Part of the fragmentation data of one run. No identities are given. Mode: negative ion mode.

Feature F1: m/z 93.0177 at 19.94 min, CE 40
65.0396=1.00 / 73.0114=0.34 / 74.9908=0.71 / 76.9877=0.46

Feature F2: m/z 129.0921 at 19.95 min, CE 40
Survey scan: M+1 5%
62.3436=0.09 / 68.3690=0.10 / 103.6086=0.10 / 115.8556=0.10 / 124.2874=0.11 / 129.0923=1.00

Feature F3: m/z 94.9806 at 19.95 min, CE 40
77.9696=1.00

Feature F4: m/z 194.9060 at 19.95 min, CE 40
116.9282=0.05 / 117.9287=0.10 / 135.0089=0.10 / 153.0195=0.04 / 160.8929=0.04 / 177.8954=1.00 / 178.9034=0.12 / 181.0020=0.33

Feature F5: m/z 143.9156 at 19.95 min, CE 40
97.9821=0.24 / 99.9259=1.00 / 100.0230=0.24

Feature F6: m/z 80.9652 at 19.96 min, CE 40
67.7779=0.03 / 78.9590=0.09 / 80.9652=1.00

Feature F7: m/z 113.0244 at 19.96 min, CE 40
56.3363=0.04 / 61.5261=0.04 / 67.5622=0.04 / 68.9958=1.00 / 77.4896=0.04

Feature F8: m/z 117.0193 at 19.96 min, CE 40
99.9258=1.00

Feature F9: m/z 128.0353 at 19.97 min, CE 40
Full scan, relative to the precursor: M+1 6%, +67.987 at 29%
87.0957=0.56 / 128.0353=1.00

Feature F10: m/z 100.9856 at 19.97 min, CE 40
58.3039=1.00

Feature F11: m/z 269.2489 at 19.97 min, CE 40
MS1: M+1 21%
75.9203=0.03 / 191.9475=0.06 / 269.2484=1.00

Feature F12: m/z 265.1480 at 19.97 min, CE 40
79.9575=0.05 / 96.9601=1.00 / 127.9516=0.04 / 231.2913=0.05 / 265.1463=0.91

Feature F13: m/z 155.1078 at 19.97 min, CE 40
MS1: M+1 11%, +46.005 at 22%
84.0216=0.26 / 111.0451=0.14 / 155.1076=1.00

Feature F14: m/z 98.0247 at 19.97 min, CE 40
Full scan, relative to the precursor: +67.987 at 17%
51.0969=0.10 / 60.1331=0.08 / 84.8274=0.09 / 98.0248=1.00

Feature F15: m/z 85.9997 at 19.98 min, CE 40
63.0217=0.05 / 71.0356=0.05 / 85.9997=1.00

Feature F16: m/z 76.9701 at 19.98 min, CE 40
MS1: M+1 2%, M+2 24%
59.9672=0.03 / 61.9640=0.01 / 76.9701=1.00

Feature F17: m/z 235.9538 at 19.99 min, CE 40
57.9696=0.06 / 61.9883=1.00 / 177.0916=0.08 / 189.8507=0.10 / 220.1483=0.10 / 221.1506=0.93

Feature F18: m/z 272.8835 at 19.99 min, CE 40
61.9882=0.05 / 116.9286=1.00 / 236.8616=0.04 / 254.8727=0.04 / 272.8835=0.32

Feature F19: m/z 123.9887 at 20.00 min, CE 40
66.0538=0.95 / 73.0863=1.00 / 100.6286=1.00 / 108.8107=0.82 / 109.0172=0.91

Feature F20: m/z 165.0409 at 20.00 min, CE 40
74.9905=0.10 / 91.0219=0.04 / 121.0294=0.17 / 147.8928=0.05 / 149.0096=1.00 / 150.0321=0.03 / 165.0412=0.17

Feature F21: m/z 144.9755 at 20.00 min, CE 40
57.7707=0.96 / 62.4616=0.98 / 62.5003=0.93 / 70.8886=1.00 / 93.1719=0.99

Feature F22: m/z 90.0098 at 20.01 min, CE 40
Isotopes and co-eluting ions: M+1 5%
58.8300=0.01 / 90.0098=1.00

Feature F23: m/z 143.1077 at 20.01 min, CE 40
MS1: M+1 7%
59.4662=0.33 / 67.0984=0.38 / 99.9256=1.00 / 104.4266=0.32

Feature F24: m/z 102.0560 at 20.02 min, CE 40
60.9283=0.37 / 61.9883=1.00 / 73.0297=0.36 / 102.0562=0.55

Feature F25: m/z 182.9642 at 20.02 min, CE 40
68.9956=0.30 / 90.9235=0.45 / 95.0139=0.32 / 106.9181=0.40 / 109.0166=0.33 / 111.9967=0.24 / 112.9854=0.59 / 123.0085=1.00 / 145.1007=0.27 / 153.0067=0.82

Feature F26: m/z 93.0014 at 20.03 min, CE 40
65.0396=1.00 / 73.0115=0.26 / 74.9907=0.78 / 76.9877=0.50 / 93.0013=0.26

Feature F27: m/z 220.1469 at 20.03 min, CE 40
55.0362=0.01 / 148.0533=0.06 / 205.1235=0.28 / 205.1455=0.01 / 220.1472=1.00

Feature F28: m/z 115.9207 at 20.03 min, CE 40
59.3725=0.10 / 61.5598=0.08 / 85.4136=0.09 / 99.9258=0.58 / 115.9208=1.00

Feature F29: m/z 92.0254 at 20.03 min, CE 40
59.9671=0.10 / 60.9665=0.09 / 74.9907=0.21 / 75.9903=1.00 / 75.9943=0.13 / 92.0216=0.18

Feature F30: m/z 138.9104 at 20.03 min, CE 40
109.0249=0.57 / 115.9210=1.00 / 138.9105=0.51

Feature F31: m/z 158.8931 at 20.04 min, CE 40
59.0136=0.03 / 63.9793=0.03 / 97.0656=0.05 / 115.0765=0.06 / 129.9513=0.03 / 141.8900=0.07 / 158.8933=1.00

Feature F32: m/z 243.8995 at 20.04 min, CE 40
61.9882=1.00 / 197.9066=0.24 / 243.8996=0.34

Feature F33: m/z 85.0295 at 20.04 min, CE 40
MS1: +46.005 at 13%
50.4192=0.22 / 51.2802=0.18 / 51.2975=0.19 / 65.8087=0.22 / 85.0297=1.00

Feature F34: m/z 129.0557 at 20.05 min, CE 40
116.7506=1.00

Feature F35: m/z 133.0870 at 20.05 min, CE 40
84.1647=0.92 / 87.9327=0.90 / 88.2563=1.00 / 99.1741=0.89 / 108.4778=0.88

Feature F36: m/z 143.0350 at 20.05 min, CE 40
76.4253=1.00 / 86.4227=0.81 / 91.3868=0.94

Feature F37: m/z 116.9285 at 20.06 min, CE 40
58.6790=0.03 / 70.6549=0.03 / 100.9259=1.00

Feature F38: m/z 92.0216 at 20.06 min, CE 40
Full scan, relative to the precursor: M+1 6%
59.9672=0.07 / 60.9666=0.10 / 74.9907=0.24 / 75.9902=1.00 / 75.9943=0.13 / 92.0216=0.15

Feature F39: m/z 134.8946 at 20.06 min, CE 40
93.0344=0.11 / 99.9259=0.06 / 134.8949=1.00

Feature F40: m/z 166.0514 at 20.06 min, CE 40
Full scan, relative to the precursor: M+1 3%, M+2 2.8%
79.9574=0.59 / 80.9653=0.04 / 136.0530=0.03 / 150.0097=0.03 / 166.0542=1.00

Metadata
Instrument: Thermo Q Exactive HF-X Orbitrap
Method: negative ion data-dependent MS/MS
Run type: pooled QC
This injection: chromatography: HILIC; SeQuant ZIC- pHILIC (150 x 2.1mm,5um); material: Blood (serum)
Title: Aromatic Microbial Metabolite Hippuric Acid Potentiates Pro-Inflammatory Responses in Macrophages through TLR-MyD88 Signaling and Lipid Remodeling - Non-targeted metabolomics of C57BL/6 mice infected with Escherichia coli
